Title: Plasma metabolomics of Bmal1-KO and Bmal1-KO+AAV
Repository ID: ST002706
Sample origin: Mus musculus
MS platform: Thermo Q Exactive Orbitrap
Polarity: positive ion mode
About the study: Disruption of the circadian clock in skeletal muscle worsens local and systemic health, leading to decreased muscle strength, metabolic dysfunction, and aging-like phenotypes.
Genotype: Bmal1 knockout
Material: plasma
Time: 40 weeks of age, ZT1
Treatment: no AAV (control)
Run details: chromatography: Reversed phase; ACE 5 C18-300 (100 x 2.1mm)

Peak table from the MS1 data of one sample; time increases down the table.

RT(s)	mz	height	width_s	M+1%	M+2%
433	261.130	5.0e5	3	11	-
434	136.073	1.7e5	3	6	-
434	342.175	9.0e4	2	16	-
437	160.096	2.1e5	3	-	-
438	172.096	2.7e5	3	8	-
438	194.078	1.6e5	3	8	-
438	217.154	1.0e5	3	10	-
439	302.195	3.4e5	3	15	-
440	166.086	2.4e5	3	11	-
440	237.123	3.9e5	2	13	-
440	376.123	1.8e5	2	17	-
440	183.065	1.3e5	3	-	-
440	165.054	1.1e5	2	13	-
440	381.078	8.6e4	2	-	-
441	255.133	5.2e5	2	13	-
441	231.170	1.4e5	2	12	-
441	158.081	1.3e5	3	-	-
441	83.050	1.0e5	3	-	-
441	218.969	1.4e5	4	-	-
441	265.121	1.2e5	3	16	-
441	275.109	1.2e5	3	9	-
441	298.185	8.6e4	3	13	-
442	121.028	1.3e5	3	-	-
443	336.154	1.1e5	3	21	-
445	229.154	9.0e4	3	-	-
445	279.133	8.3e5	3	16	-
445	248.094	1.0e5	2	11	-
445	139.039	9.0e4	4	-	-
448	192.068	7.2e5	3	7	4
448	214.050	1.3e5	3	-	-
448	174.058	1.2e5	3	-	-
448	132.044	1.1e5	3	10	-
448	158.117	5.3e5	3	9	-
448	144.065	2.7e5	3	7	31
448	237.655	1.4e5	2	22	-
448	150.059	9.7e4	2	-	-
449	229.154	1.4e5	3	13	-
450	160.096	3.8e5	3	6	-
450	122.547	2.7e5	1	-	-
451	127.039	2.8e5	3	8	-
451	283.174	4.0e5	2	12	-
451	305.156	2.6e5	2	12	19
451	328.232	2.1e5	2	13	-
451	300.201	5.7e5	2	12	-
452	192.138	4.3e5	3	14	-
452	324.806	1.1e5	3	60	-
452	283.126	1.0e5	3	-	-
452	338.086	1.7e5	2	16	-
453	201.159	1.6e5	3	13	-
454	218.066	1.3e5	7	-	-
454	236.127	1.2e5	2	15	-
455	132.044	9.8e4	3	-	-
455	127.039	2.6e5	3	6	-
456	370.168	4.8e5	3	22	4
456	188.073	2.0e5	3	9	6
457	254.135	3.4e5	2	11	-
457	257.146	9.5e4	8	-	-
457	264.126	1.2e5	2	13	-
457	202.086	8.9e4	2	16	-
458	122.547	1.7e5	1	-	-
458	254.992	1.2e5	3	10	-
458	250.037	1.1e5	3	-	-
458	314.180	1.0e5	2	-	-
458	207.131	9.1e4	2	-	-
459	223.107	1.2e5	2	14	-
459	229.114	9.9e4	2	13	-
460	206.044	1.0e5	2	13	-
461	140.528	1.1e5	2	-	-
461	231.170	9.7e4	3	14	-
461	132.044	3.9e5	3	9	-
461	280.048	9.9e4	2	10	-
461	285.003	9.2e4	3	-	-
462	184.985	3.6e5	1	-	-
462	115.964	1.7e5	1	-	-
462	143.959	1.2e5	1	-	-
462	111.519	1.0e5	22	-	-
462	223.988	1.0e5	2	-	-
462	112.967	9.2e4	1	-	-
462	112.018	6.4e5	1	-	-
462	100.510	4.9e5	1	-	-
462	98.014	3.9e5	1	-	-
462	108.518	2.7e5	1	-	-
462	109.522	2.2e5	1	-	-
462	229.118	1.4e5	2	10	-
462	186.980	1.3e5	1	-	-
462	100.011	1.3e5	55	-	-
462	90.507	1.3e5	1	-	-
462	109.516	9.8e4	1	-	-
462	111.522	9.8e4	1	-	-
462	104.107	8.8e4	1	-	-
463	206.084	9.3e4	2	-	-
463	197.128	6.6e5	3	11	2
464	413.140	9.8e4	3	19	-
464	344.227	5.1e5	3	16	3
464	327.200	1.8e5	3	15	-
464	349.182	1.4e5	3	16	-
466	174.055	3.4e5	2	9	-
467	98.014	2.2e5	2	-	-
467	203.052	1.4e5	1	-	-
467	132.102	1.3e5	2	-	-
467	166.086	1.1e5	2	-	-
467	104.107	1.1e5	1	-	-
467	109.522	1.1e5	2	-	-
467	115.964	9.8e4	2	-	-
468	156.042	6.1e5	10	-	-
468	224.091	5.5e5	2	13	4
468	102.536	9.0e4	22	-	-
468	164.070	2.2e5	2	-	-
468	257.146	1.2e5	1	-	-
468	190.107	2.5e5	2	-	-
468	125.060	1.1e5	9	-	-
468	144.102	9.2e4	2	-	-
468	195.993	8.7e4	49	-	-
468	145.035	2.1e5	87	-	-
468	437.204	1.5e5	1	-	-
468	279.158	1.1e5	87	-	-
468	220.181	9.9e4	87	-	-
469	253.179	1.2e5	87	-	-
469	153.054	9.8e4	1	-	-
469	115.075	5.7e5	3	-	-
469	261.123	3.6e5	2	-	-
469	74.024	3.1e5	1	-	-
469	83.536	1.7e5	85	-	-
469	434.185	2.6e5	3	-	-
469	211.126	1.8e5	1	-	-
469	77.038	1.7e5	1	-	-
469	264.142	3.7e5	2	-	-
469	224.110	3.4e5	2	-	-
469	74.024	5.4e5	2	-	-
469	146.091	4.8e5	2	-	-
469	173.079	4.0e5	2	-	-
469	75.030	3.5e5	1	-	-
469	142.065	2.4e5	2	-	-
469	205.598	2.4e5	2	-	-
469	234.131	2.2e5	1	-	-
469	346.154	1.1e5	1	-	-
469	161.104	9.4e4	1	-	-
470	143.072	7.6e5	2	-	-
470	163.094	5.5e5	2	-	-
470	249.060	3.5e5	3	-	-
470	221.092	4.0e5	2	-	-
470	204.791	2.1e5	1	-	-
470	207.803	1.8e5	1	-	-
470	89.038	9.6e4	2	-	-
470	125.986	7.2e5	6	-	-
470	170.060	6.9e5	2	21	-
470	160.075	6.1e5	2	-	-
470	115.053	4.9e5	2	-	-
470	151.035	4.1e5	3	-	-
470	231.112	3.2e5	2	-	-
470	252.080	3.0e5	2	-	-
470	349.172	2.4e5	1	-	-
470	203.082	2.0e5	1	-	-
470	289.047	1.6e5	2	-	-
470	172.073	1.6e5	2	-	-
470	237.085	1.6e5	2	-	-
470	244.056	3.2e5	4	-	-
470	232.116	1.6e5	2	-	-
470	245.050	2.0e5	2	-	-
470	217.096	9.0e4	2	-	-
471	431.168	1.9e5	3	-	-
471	437.205	1.2e5	1	-	-
471	204.090	1.2e5	3	-	-
471	70.013	1.7e5	2	-	-
471	232.174	9.2e4	1	-	-
471	91.028	1.4e5	141	-	-
471	171.992	7.3e5	13	-	-
471	143.039	4.4e5	146	-	-
471	79.018	3.4e5	18	-	-
471	123.040	1.4e5	6	-	-
471	138.055	1.2e5	2	-	-
471	358.206	1.1e5	2	-	-
471	144.065	1.0e5	68	-	-
471	110.522	9.6e4	2	-	-
471	89.507	8.8e4	5	-	-
471	120.044	1.6e5	3	-	-
471	169.977	1.0e5	4	-	-
472	99.512	7.3e5	2	-	-
472	199.988	4.6e5	7	-	-
472	100.510	2.9e5	4	-	-
472	98.014	2.5e5	2	-	-
472	184.986	2.1e5	2	-	-
472	113.964	1.9e5	24	-	-
472	108.518	1.7e5	2	-	-
472	109.522	1.5e5	1	-	-
472	215.125	1.1e5	6	-	-
472	132.102	1.1e5	2	-	-
472	223.988	1.1e5	3	-	-
472	156.966	9.8e4	13	-	-
472	154.990	8.5e4	31	-	-
472	186.980	8.5e4	2	-	-
472	112.018	3.4e5	2	-	-
472	100.011	1.4e5	141	-	-
472	115.964	8.6e4	4	-	-
472	152.070	8.5e4	2	-	-
472	290.159	1.5e5	2	16	-
472	189.148	1.4e5	3	-	-
473	156.042	6.1e5	12	5	7
473	257.146	1.1e5	3	-	-
473	195.064	8.7e4	3	-	-
